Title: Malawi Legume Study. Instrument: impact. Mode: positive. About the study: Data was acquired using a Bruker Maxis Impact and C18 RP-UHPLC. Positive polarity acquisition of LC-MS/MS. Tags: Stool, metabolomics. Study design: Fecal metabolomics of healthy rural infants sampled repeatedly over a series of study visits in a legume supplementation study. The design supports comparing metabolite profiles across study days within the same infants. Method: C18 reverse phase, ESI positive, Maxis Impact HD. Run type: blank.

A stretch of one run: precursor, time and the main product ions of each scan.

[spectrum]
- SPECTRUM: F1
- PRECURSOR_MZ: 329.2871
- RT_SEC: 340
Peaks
327.2724  999
95.0156  422
77.0042  397
113.0261  200
329.2845  127
109.1004  83
236.1768  69
307.2150  69
327.1880  64
78.0053  58
309.2446  58
147.0844  47
208.9960  45
118.0308  44
203.1364  44
311.2721  44
85.0659  42
97.0073  41
163.0784  41
99.0461  40
95.0865  39
275.1382  39

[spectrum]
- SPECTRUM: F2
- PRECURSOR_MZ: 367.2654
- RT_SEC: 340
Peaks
367.2638  999
327.2104  66
365.2119  66
365.2499  62
202.0983  56
345.2400  53
142.0933  48
365.1368  48
121.0326  47
171.0844  45
199.0571  45
213.0741  45
344.0355  45
365.1806  45
112.1171  44
327.7720  44
125.0244  42
227.0750  42
292.1641  42
303.1530  42
83.0862  41
217.2003  39

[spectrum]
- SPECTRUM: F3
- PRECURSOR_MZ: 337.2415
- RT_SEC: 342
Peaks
335.2153  999
221.1184  732
249.1857  724
223.1317  616
125.0213  474
277.1790  458
263.1670  424
181.0822  399
149.0623  375
193.1165  375
235.1728  349
137.0588  333
207.1015  325
318.2115  316
263.1990  308
319.2244  308
121.1039  275
277.2169  275
335.1585  266
132.9626  258
139.0391  233
289.1321  233

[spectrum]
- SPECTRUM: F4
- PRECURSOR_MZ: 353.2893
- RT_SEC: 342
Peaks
331.3034  999
313.2876  277
95.0137  201
332.3150  188
349.3117  151
147.0845  132
77.0047  107
351.2136  82
99.0648  80
131.0940  80
195.0658  78
149.0994  75
135.0877  71
107.0494  70
253.2906  69
350.3245  69
335.2512  62
314.3027  60
117.0759  58
298.9992  53
251.2662  52
279.1470  49

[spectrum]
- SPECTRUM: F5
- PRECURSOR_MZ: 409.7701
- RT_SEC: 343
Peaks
409.7711  999
359.2487  343
395.3155  262
174.1058  237
157.0617  225
205.0836  225
264.0320  206
159.1228  194
137.1322  187
256.7526  187
407.2743  187
273.0771  175
173.0180  169
339.2191  162
147.0477  156
170.0445  156
233.0402  156
287.1882  156
369.7418  156
301.2502  150
174.9901  137
301.1895  137

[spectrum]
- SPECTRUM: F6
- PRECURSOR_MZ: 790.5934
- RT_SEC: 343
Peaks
790.5890  999
382.2302  166
479.1904  141
773.5597  139
774.5748  136
555.6685  102
247.1550  92
381.2406  92
661.0910  92
233.1710  89
245.0630  89
563.3797  89
399.2637  87
184.0726  84
171.0009  82
175.1382  82
350.2707  82
701.9514  82
321.2399  79
382.1884  77
787.9104  77
279.1894  74

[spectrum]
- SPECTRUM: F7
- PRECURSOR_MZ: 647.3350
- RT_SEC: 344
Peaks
317.0657  999
207.0059  533
171.0138  282
281.0432  223
630.3315  204
644.0188  187
629.3345  181
381.2570  162
337.2271  156
155.0046  148
645.3541  131
225.0181  128
243.0402  128
461.7530  120
98.9842  117
245.0465  98
305.2508  98
335.2188  98
484.6818  98
622.0131  95
644.5716  95
645.0256  95

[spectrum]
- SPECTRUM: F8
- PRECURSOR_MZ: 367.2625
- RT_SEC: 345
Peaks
367.2653  999
365.2636  110
95.0901  54
283.1346  52
144.9848  50
345.2933  46
101.0637  44
124.0021  44
323.1432  44
291.2380  42
365.1487  42
102.0422  40
165.0226  40
333.0812  40
277.1658  39
175.1107  37
231.1172  37
327.3895  37
157.0832  36
204.0918  36
303.2314  36
322.1074  36

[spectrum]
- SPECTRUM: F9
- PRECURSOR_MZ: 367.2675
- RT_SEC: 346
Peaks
367.2649  999
365.1308  104
259.1689  67
237.0991  50
365.1984  44
135.1164  42
183.1718  41
340.1433  41
345.2735  41
359.2680  41
252.9251  40
212.1275  39
331.2842  36
276.2094  34
277.0254  34
325.2486  34
279.0269  33
354.2810  33
213.0048  31
365.3763  31
276.1577  29
283.1636  29

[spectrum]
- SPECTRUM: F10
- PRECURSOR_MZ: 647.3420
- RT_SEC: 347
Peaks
317.0641  999
644.0084  141
171.0165  122
629.3295  122
318.0682  116
281.0451  103
173.0214  88
337.0988  87
321.2383  82
644.5889  79
319.0708  73
249.1877  71
319.6867  65
239.2448  62
319.2193  60
334.2104  59
500.2666  59
630.3315  59
591.3336  57
275.0659  56
644.2665  56
205.0893  53

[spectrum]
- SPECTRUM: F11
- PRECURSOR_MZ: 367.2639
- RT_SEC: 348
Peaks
367.2674  999
305.2094  64
303.0744  62
343.2674  62
354.1975  57
365.1425  57
146.0574  54
241.1317  54
343.1676  52
196.9788  51
99.0451  49
111.0829  49
145.0444  47
348.2701  46
273.1873  44
191.1766  43
237.0546  43
348.7461  43
209.0277  41
247.9230  41
350.3167  41
352.2904  41

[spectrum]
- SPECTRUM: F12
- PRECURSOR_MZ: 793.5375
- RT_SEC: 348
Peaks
793.5361  999
595.6759  204
790.5880  163
89.0602  160
401.2286  156
239.1519  149
117.0709  126
214.9724  126
543.1968  123
115.0800  119
129.0922  108
369.3234  108
379.1930  108
399.0322  108
437.1864  104
601.7698  104
252.9731  100
339.2182  100
391.1722  100
735.3624  100
119.0834  97
159.1189  97

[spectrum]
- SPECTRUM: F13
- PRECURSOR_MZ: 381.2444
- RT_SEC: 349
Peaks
381.2455  999
379.2257  19
326.1824  15
168.9914  13
263.0830  13
166.0374  12
207.1357  12
163.1445  12
232.1408  12
233.1458  11
287.2082  11
135.0216  10
271.1375  10
319.2376  10
358.7827  10
371.2585  10
379.2850  10
189.0788  10
379.1710  10
150.9664  9
333.2438  9
327.6564  9

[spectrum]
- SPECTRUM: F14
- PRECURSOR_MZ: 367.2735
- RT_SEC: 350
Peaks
365.1406  999
359.2463  810
307.2498  792
365.2554  754
347.7469  660
351.2797  660
310.0688  603
344.2689  584
263.1644  565
200.1186  528
310.3073  528
204.9861  509
307.2011  490
95.0199  452
197.0545  452
203.1475  452
250.0829  452
350.2803  452
361.2162  452
111.0439  434
259.1255  434
272.9827  434

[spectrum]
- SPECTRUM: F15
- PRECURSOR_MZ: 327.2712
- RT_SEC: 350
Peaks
327.2710  999
95.0162  398
77.0043  256
113.0272  112
96.0164  63
309.2655  57
117.0395  46
81.0679  43
161.1037  32
109.0139  31
162.0928  27
97.0997  27
325.2401  23
147.0840  22
296.1136  22
185.0304  21
247.0813  21
310.0273  21
141.0735  20
290.1824  20
88.0754  19
150.0362  19

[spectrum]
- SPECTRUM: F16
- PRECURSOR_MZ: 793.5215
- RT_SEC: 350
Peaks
793.5306  999
789.5638  51
601.3329  40
446.9835  38
262.1772  37
175.1431  36
485.2685  36
626.1068  36
791.5118  36
397.1638  34
495.2653  34
75.0435  33
291.2036  33
479.2514  33
613.3771  33
692.2870  33
200.0250  32
735.0387  32
790.9322  32
791.4468  30
95.0838  29
389.2571  29

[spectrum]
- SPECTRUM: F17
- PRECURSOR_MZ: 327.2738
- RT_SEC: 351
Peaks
327.2721  999
95.0153  566
77.0034  365
113.0275  150
249.2587  48
311.2725  43
96.0151  39
231.1816  38
325.2621  37
309.2648  35
147.0847  34
121.0324  31
121.1025  31
325.2341  28
310.2642  27
171.0142  27
173.1037  27
224.1088  27
96.9957  25
245.1995  25
251.2759  25
265.2584  24

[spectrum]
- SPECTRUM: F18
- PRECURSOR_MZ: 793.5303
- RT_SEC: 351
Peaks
793.5267  999
437.3139  60
559.2302  42
231.1756  36
392.7165  33
405.1053  33
346.8267  32
579.3552  32
770.9055  32
385.2368  30
555.2939  30
728.9908  30
264.2807  29
399.1328  29
437.2016  29
527.6378  29
542.0184  29
504.2934  28
174.1092  27
337.2208  27
363.1662  27
679.4766  27

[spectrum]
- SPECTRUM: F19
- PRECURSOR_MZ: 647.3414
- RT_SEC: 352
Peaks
317.0650  999
281.0455  340
173.0232  284
207.0061  267
629.3326  198
98.9839  138
125.0211  127
225.0120  122
313.2758  122
318.0711  122
337.0984  101
127.0389  100
644.5978  100
643.9963  95
337.2295  77
243.0287  74
249.1875  69
109.0262  67
116.0724  66
531.2820  66
149.9879  64
172.0129  64

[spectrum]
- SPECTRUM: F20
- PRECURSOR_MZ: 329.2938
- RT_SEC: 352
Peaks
327.2738  999
95.0147  726
77.0040  364
307.2147  181
113.0283  102
309.2612  97
327.2283  59
296.2346  57
83.0844  54
101.0419  47
121.0716  45
327.1599  45
301.2545  44
96.0162  43
173.0661  41
95.0831  39
221.1532  39
313.3273  38
97.0147  37
299.1981  37
81.0014  36
123.0785  35

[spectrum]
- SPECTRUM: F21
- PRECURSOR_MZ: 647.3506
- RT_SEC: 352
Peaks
317.0645  999
207.0076  279
127.0411  213
281.0378  165
173.0213  159
313.2756  143
225.0139  140
644.5953  135
319.2278  122
243.0308  115
643.9982  96
208.0128  91
629.3283  91
197.0231  83
171.0086  82
318.0675  73
81.0314  71
155.0101  71
89.0585  57
93.0680  56
381.2466  52
630.3510  51

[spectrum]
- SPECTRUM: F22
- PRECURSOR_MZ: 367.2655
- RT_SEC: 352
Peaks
367.2659  999
365.1343  107
348.2772  49
183.1825  47
365.2634  47
351.2711  45
135.1158  40
350.2856  39
126.9599  37
121.0290  36
151.0654  35
356.2444  34
109.0280  33
326.1928  33
354.7829  31
123.1183  30
171.0684  30
197.0815  30
297.1136  30
346.7235  30
365.2362  29
207.0692  28

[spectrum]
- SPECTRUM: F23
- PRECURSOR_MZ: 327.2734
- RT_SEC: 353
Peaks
327.2729  999
95.0161  370
77.0050  189
113.0274  103
309.2660  43
299.2444  37
249.2528  34
96.0139  33
81.0697  29
325.1930  27
312.3131  21
159.0872  18
79.0004  17
97.0185  17
281.2325  17
97.1068  16
117.0356  16
161.1025  16
197.2271  15
245.1890  15
303.2061  15
215.1451  14

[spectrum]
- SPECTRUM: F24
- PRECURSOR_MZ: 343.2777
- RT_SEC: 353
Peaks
341.2513  999
325.2571  866
95.0152  485
95.0845  460
323.2396  457
81.0685  342
326.2580  197
327.2803  197
131.0501  192
157.0682  192
313.2137  153
97.1048  151
307.2476  146
203.1452  135
314.2354  125
325.3343  123
287.2176  120
113.0288  118
341.2043  115
147.0506  110
307.2227  110
169.1020  105

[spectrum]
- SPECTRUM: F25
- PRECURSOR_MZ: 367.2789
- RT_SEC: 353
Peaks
365.2563  999
95.0860  626
214.2695  567
348.9428  537
154.9607  522
331.3327  522
335.7729  522
218.1219  507
278.1325  477
298.1364  477
115.0234  447
187.1478  418
344.0017  402
145.0407  388
217.1617  388
365.1365  388
331.1694  358
350.2752  358
212.9777  343
317.1305  343
135.1178  328
143.0574  328

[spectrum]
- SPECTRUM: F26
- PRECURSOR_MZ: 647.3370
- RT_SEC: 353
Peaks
317.0642  999
173.0194  383
318.0675  244
629.3333  244
207.0086  234
281.0414  210
109.0284  167
337.1106  123
242.2796  98
643.5950  91
171.0146  88
313.2778  86
243.0355  76
645.0201  71
644.0143  68
337.2395  62
644.5868  62
178.1037  59
98.9853  58
127.0344  58
133.0915  58
225.0148  58

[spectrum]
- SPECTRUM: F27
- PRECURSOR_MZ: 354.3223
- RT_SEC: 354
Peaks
331.3048  999
354.3195  875
313.2954  275
95.0158  260
332.3089  249
77.0043  146
131.0911  137
349.3157  136
147.0822  120
117.0744  107
75.0257  89
135.0838  80
79.0208  71
339.2404  66
314.2934  65
93.0341  57
350.3109  45
83.0826  41
145.1044  39
333.3074  39
337.2362  39
107.0528  37

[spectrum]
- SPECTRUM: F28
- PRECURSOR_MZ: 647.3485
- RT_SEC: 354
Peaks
317.0635  999
281.0454  186
173.0221  169
207.0075  139
243.0278  105
629.3327  75
225.0163  68
313.2685  68
171.0163  66
109.0301  62
317.0064  62
127.0379  58
318.0728  50
644.0107  50
644.5910  47
319.0701  45
391.3060  42
221.1585  42
98.9832  40
337.2381  40
508.5406  38
313.3445  34

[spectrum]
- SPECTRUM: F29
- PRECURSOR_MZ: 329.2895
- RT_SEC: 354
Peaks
327.2724  999
95.0157  694
77.0042  437
113.0258  153
147.0828  72
309.2599  66
78.0038  56
131.0559  49
96.0249  46
307.2160  44
318.7579  44
93.0371  43
161.0993  43
111.1141  42
235.1978  42
115.0215  38
159.1308  38
310.7051  38
311.2805  37
113.0548  36
225.1642  34
218.9069  32

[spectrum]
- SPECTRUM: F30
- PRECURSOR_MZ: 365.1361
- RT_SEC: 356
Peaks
365.1389  999
217.1240  80
95.0172  73
226.1177  59
363.2619  52
155.0788  49
186.9976  45
355.7865  43
171.0832  42
241.1375  42
218.1217  38
77.0062  37
148.9949  37
312.2448  37
168.0819  36
209.1244  36
255.1272  35
329.7087  35
363.3409  35
114.9543  32
221.1205  32
329.2466  32

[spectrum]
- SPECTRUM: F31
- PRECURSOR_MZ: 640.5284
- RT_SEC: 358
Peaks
399.2508  999
242.2851  260
299.1634  180
171.0150  180
199.0721  149
400.2544  128
155.0181  60
407.3026  58
133.0860  57
401.2555  54
143.0087  43
349.1854  39
356.1540  39
242.1544  38
361.2676  35
637.5333  34
299.1173  33
293.1986  31
300.1404  31
98.9784  30
155.0919  30
333.1826  30

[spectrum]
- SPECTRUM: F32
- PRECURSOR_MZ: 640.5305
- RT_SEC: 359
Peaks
399.2547  999
171.0121  371
242.2909  336
400.2546  264
243.2874  219
199.0774  192
299.1752  130
638.3104  109
173.0727  107
407.3016  89
364.1763  87
391.3064  85
637.5261  78
243.1061  74
606.9715  70
140.0309  68
232.9655  68
319.2384  68
328.2582  66
368.9598  66
596.1479  66
326.3031  60

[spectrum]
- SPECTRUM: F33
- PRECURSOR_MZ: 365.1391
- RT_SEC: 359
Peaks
365.1362  999
363.1896  53
281.1030  50
303.1494  39
328.2771  37
154.9432  36
335.1015  36
235.0969  35
153.1334  33
233.1719  33
288.1782  33
309.1822  32
352.2982  32
202.1290  31
163.0145  30
306.1145  30
363.2444  30
337.6853  29
151.0719  28
205.1533  27
257.1559  27
263.0009  27

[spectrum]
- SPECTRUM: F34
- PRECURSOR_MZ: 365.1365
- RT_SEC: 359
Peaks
365.1374  999
329.2740  54
346.7148  50
316.2064  49
342.2538  41
348.2624  41
358.2612  40
247.0909  37
127.0741  36
211.9961  36
327.2122  36
353.1996  36
254.1228  35
221.2320  33
217.9837  32
107.0840  29
188.0955  29
192.9915  29
197.0172  29
204.0461  29
232.9981  29
257.0260  29

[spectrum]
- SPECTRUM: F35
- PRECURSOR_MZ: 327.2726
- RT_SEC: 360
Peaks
327.2717  999
95.0153  815
77.0050  496
113.0262  153
96.0148  95
95.0874  68
247.2430  54
311.2743  41
153.0000  40
117.0774  39
190.0869  39
147.0881  38
81.0717  37
114.0281  31
93.0387  29
85.0993  28
276.1885  28
189.1297  28
310.3289  27
315.1166  26
213.1708  25
249.2488  25

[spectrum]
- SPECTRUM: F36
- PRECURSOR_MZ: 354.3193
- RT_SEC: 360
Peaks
331.3048  999
354.3201  666
332.3083  369
313.2942  289
349.3140  197
117.0732  188
131.0886  165
95.0165  156
75.0259  112
77.0046  109
135.0841  74
314.2991  63
93.0361  61
79.0202  56
97.0996  51
352.2957  49
315.2979  46
171.1169  45
350.3170  43
333.3133  42
121.0695  41
78.9998  39

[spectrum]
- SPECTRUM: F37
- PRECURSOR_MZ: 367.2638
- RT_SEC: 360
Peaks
367.2665  999
365.2342  82
365.1361  59
351.2799  51
121.0116  41
365.2856  38
93.0367  37
177.0997  37
214.9924  37
305.2114  37
356.2675  37
346.1750  36
212.1478  34
341.2640  34
339.2838  33
281.1706  32
126.0222  31
96.0182  30
225.0599  30
353.1995  30
365.0881  30
142.0199  29

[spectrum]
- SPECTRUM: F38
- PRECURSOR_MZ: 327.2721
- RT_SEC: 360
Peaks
327.2728  999
95.0151  421
77.0044  418
113.0247  139
171.0157  92
309.2586  77
95.0846  71
147.0864  51
123.1140  45
307.2207  32
78.0055  31
83.0861  31
97.0185  31
251.2708  31
117.0315  30
79.0022  29
173.1016  29
281.2333  28
159.0858  26
299.2427  26
99.0791  25
101.0400  25

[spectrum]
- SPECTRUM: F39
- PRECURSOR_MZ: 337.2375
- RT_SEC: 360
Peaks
337.2365  999
249.1866  689
165.0906  341
335.2184  327
125.0222  302
235.1352  274
249.1479  222
278.2163  204
335.3110  200
206.1633  176
207.1034  169
180.1097  151
181.0874  151
195.1034  151
167.0625  116
291.2112  113
299.1465  113
123.1182  105
203.0618  105
152.0703  102
317.2184  102
289.2144  98

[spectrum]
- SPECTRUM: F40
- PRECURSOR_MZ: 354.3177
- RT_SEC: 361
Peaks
331.3041  999
354.3197  559
313.2922  338
332.3081  268
131.0864  172
95.0148  159
349.3129  136
77.0059  135
117.0727  123
93.0353  114
147.0840  113
333.3098  109
113.0788  83
314.2968  79
75.0245  76
135.0806  72
89.0438  46
337.2410  46
331.2301  42
141.1732  39
289.1461  39
141.0632  37

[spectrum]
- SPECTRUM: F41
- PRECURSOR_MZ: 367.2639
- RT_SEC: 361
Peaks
367.2678  999
365.1375  128
365.2630  102
143.0902  65
173.0692  60
200.1573  57
209.1312  50
248.9940  47
305.2914  42
358.2896  38
112.1255  36
343.7467  36
85.1016  35
111.1143  35
257.1606  35
214.1195  34
222.1270  34
265.1494  34
131.0114  33
165.1623  33
221.1509  33
358.1017  31

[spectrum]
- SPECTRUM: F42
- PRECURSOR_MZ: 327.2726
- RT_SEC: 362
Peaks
327.2726  999
95.0153  437
77.0044  264
113.0272  119
96.0152  48
325.2592  35
95.0866  31
131.0507  30
145.0649  26
97.0992  25
83.0872  24
173.0980  24
231.1794  24
249.2555  22
307.2360  21
137.1305  20
223.1185  19
311.2710  19
79.0014  17
115.0581  17
309.2800  17
251.2801  16

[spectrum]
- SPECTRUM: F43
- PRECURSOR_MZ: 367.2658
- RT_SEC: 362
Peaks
367.2636  999
365.2446  43
308.2974  41
365.1328  38
127.1139  34
113.0332  31
212.9897  29
218.1290  29
359.2349  29
156.9855  28
190.0970  27
303.0726  26
347.2276  26
365.2790  26
364.6768  25
224.1284  23
248.9990  22
279.2341  22
105.0702  21
171.0700  21
179.0988  21
234.9835  21

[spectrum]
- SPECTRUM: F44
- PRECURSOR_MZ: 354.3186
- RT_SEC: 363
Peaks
331.3058  999
354.3180  842
332.3095  358
95.0173  335
313.2877  313
349.3188  174
77.0055  153
75.0255  140
117.0754  128
107.0519  102
333.3034  87
131.0845  82
97.0984  76
147.0843  74
316.1301  57
93.0350  52
314.2948  51
83.0883  49
99.0646  47
181.1973  47
81.0676  45
132.0937  43

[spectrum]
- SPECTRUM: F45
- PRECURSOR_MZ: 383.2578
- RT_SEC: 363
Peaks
383.2583  999
381.2462  826
381.3369  103
381.1905  82
315.1851  75
307.1965  69
374.2751  67
366.2480  65
365.2508  63
183.0669  51
351.8014  51
363.7471  51
372.0063  51
80.9815  50
325.1665  50
155.0611  48
209.1241  48
364.4401  48
355.2617  46
365.2841  42
117.9964  40
301.1938  40

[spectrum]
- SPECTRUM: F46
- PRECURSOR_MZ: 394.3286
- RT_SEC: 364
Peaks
394.3335  999
379.3086  268
360.2950  220
368.7875  129
350.7800  112
236.1574  110
375.1762  107
213.1591  102
273.1620  96
208.1389  91
243.1459  91
95.0062  86
212.1404  86
371.2880  86
126.0375  80
249.1495  80
353.2723  80
313.2692  78
111.1156  75
145.0456  75
155.0093  72
265.0869  72

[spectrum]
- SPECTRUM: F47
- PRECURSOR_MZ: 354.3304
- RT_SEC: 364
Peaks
331.3046  999
313.2962  297
332.3083  253
75.0254  160
95.0162  140
117.0735  128
349.3167  108
147.0857  94
131.0913  85
149.0960  72
77.0044  67
295.2870  64
350.3118  63
315.2943  62
314.3014  60
333.3046  60
313.2663  59
97.1027  53
140.0837  52
139.0793  49
99.0663  43
234.1439  41

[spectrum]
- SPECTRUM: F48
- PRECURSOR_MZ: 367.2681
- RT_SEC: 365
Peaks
367.2633  999
365.2567  52
250.1331  44
77.0033  43
241.0062  41
333.2143  40
277.1876  38
150.9222  36
326.0585  35
119.0895  34
204.1246  34
286.1580  32
297.0673  29
365.1331  29
211.0220  28
333.7155  28
338.2086  28
137.1317  27
346.7591  27
293.2149  26
248.9056  25
326.7565  24

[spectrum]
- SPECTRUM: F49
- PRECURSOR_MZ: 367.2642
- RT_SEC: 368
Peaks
367.2679  999
365.1393  119
365.2498  108
351.2729  59
275.1435  48
347.2256  42
301.1342  40
121.0932  33
324.2123  33
168.0253  32
210.0345  32
186.0683  29
109.1049  28
356.7823  28
174.9908  27
302.7778  27
305.1717  27
349.3052  27
343.1208  26
343.2188  26
348.1489  26
192.0472  25

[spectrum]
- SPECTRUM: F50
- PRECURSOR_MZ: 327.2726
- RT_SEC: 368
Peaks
327.2728  999
95.0150  546
77.0040  267
113.0272  117
309.2637  53
111.1195  35
81.0690  34
85.0958  27
147.0850  27
83.0871  26
311.2738  25
95.0875  23
96.0155  21
301.2505  21
310.2649  21
187.1109  19
197.1411  18
151.0980  18
247.2057  18
115.0079  16
187.1503  16
245.1801  16

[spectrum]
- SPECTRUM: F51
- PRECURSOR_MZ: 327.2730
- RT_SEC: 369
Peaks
327.2728  999
95.0155  570
77.0047  302
113.0259  83
83.0851  53
309.2662  49
81.0695  41
131.0508  37
96.0150  35
161.0989  28
249.2616  24
310.3132  22
95.0852  22
97.0136  19
307.2137  18
111.1177  16
285.2825  15
325.1863  15
85.0992  14
251.1394  14
93.0339  13
108.0588  13

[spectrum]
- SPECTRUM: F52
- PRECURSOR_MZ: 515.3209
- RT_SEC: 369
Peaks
515.3225  999
368.7865  108
145.0250  45
513.4312  40
258.1508  38
496.3823  37
359.2978  31
405.2665  30
508.7012  30
191.1494  30
347.1471  30
436.2240  30
242.2899  29
365.2589  29
513.4716  29
216.1303  28
240.2436  28
255.2327  28
340.7011  28
352.1955  28
377.3941  28
343.1469  27

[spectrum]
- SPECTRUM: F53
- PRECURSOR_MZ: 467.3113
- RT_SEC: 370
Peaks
467.3109  999
465.2810  143
186.1255  135
269.1713  119
447.2321  106
285.2444  92
122.0355  85
124.0910  85
356.7309  85
176.1427  82
261.1595  82
322.6677  82
452.2991  82
465.7597  82
269.0727  80
464.8015  80
327.1794  77
383.2472  77
109.1013  75
368.7926  70
135.1204  68
247.1738  65

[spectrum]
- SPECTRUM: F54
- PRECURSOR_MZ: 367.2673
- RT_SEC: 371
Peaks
367.2644  999
365.2556  62
137.0620  43
241.1243  36
157.0696  34
100.1167  31
77.0034  29
325.2062  24
159.0350  23
168.9819  23
251.1706  23
121.0952  22
149.0186  22
257.1432  21
356.2477  21
359.7528  21
101.8746  20
167.0901  20
190.0540  20
305.2092  20
357.2770  20
365.2990  20

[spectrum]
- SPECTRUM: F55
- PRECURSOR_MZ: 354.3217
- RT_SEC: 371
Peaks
331.3034  999
354.3188  656
332.3084  329
349.3148  283
313.2952  199
95.0157  192
135.0841  163
131.0905  158
77.0046  156
117.0735  121
314.2957  121
145.1089  86
85.1008  69
149.1034  55
107.0495  54
75.0254  51
350.3156  50
165.0909  49
79.0203  46
333.3017  45
147.0839  44
257.2276  44

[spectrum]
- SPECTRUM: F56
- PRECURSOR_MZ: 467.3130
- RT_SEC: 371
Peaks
467.3131  999
465.2951  101
117.0940  97
341.2514  91
186.1286  82
302.6837  77
201.1138  75
202.0546  68
447.5491  58
353.2854  56
435.0403  56
256.1561  51
309.3460  51
97.0650  50
85.0994  48
181.0371  48
344.1448  48
365.1712  48
464.2855  48
408.2762  46
189.0375  44
208.9590  44

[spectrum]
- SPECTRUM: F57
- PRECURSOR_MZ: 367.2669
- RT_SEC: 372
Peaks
367.2670  999
365.1367  47
95.0157  30
347.2671  26
333.2513  24
365.2397  24
113.0280  23
350.2717  22
270.1789  21
195.1143  20
97.0143  19
248.1089  19
147.0787  18
170.9980  18
303.0695  17
305.2489  17
311.0598  17
77.0020  17
349.2662  17
95.0784  16
192.9604  16
210.9556  16

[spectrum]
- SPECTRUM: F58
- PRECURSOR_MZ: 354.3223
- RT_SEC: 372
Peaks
331.3031  999
354.3176  661
95.0142  308
332.3041  247
313.2907  229
131.0879  217
117.0732  182
349.3152  169
77.0046  153
145.1049  99
107.0520  80
113.0275  80
149.0997  75
93.0372  70
314.2957  62
147.0839  56
333.3031  56
75.0245  55
111.0482  50
127.0919  49
121.0686  46
350.3300  46

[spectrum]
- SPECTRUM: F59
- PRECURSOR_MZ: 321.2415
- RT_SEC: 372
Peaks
321.2430  999
319.2226  725
319.1541  45
255.1048  39
288.1921  39
97.9896  38
151.0420  37
211.0413  37
89.0589  36
276.1320  33
155.0175  30
177.0934  29
308.2461  27
123.0394  26
219.0921  26
235.0464  26
263.0592  25
313.1866  24
226.1781  20

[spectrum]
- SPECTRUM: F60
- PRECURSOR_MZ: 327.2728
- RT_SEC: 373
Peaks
327.2726  999
95.0153  360
77.0048  246
113.0264  111
309.2654  43
147.0844  39
310.3105  24
97.1009  20
175.1194  19
311.2737  18
95.0847  17
111.1151  15
325.2565  14
109.0314  14
141.0730  14
249.2569  13
311.3192  12
307.2054  11
161.1004  11
117.0739  10
310.2682  10
105.0353  10

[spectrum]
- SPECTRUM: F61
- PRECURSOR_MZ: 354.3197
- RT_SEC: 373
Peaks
331.3070  999
354.3211  528
313.2927  329
332.3048  164
95.0152  161
117.0724  150
349.3131  146
77.0040  130
314.2917  130
131.0888  123
93.0341  89
147.0801  87
149.0990  76
333.3040  70
75.0255  65
79.0190  51
132.0905  40
295.2670  35
350.3127  34
153.1640  30
121.0730  28
161.1014  26

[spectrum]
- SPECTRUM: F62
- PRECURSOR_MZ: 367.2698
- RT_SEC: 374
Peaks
367.2660  999
365.2492  69
365.1324  22
359.2834  19
157.0776  19
347.2515  18
191.1080  16
305.2429  16
356.7642  16
97.1037  14
212.1091  12
358.2391  12
317.2060  12
211.0004  10
331.2524  10
356.2897  10
344.2677  10
183.1035  9
248.1257  9
328.2578  9
145.0634  9
109.0996  9

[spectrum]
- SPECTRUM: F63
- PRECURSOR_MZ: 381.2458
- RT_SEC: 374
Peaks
381.2425  999
287.8854  90
357.7721  86
353.0634  78
248.0608  72
167.0697  66
358.2431  66
291.1948  63
358.7715  63
206.1242  59
289.2166  59
369.7834  57
242.1651  55
251.1444  55
347.7357  55
355.1556  55
364.2485  55
137.0600  53
250.1489  53
307.1471  53
350.2715  53
86.1048  49
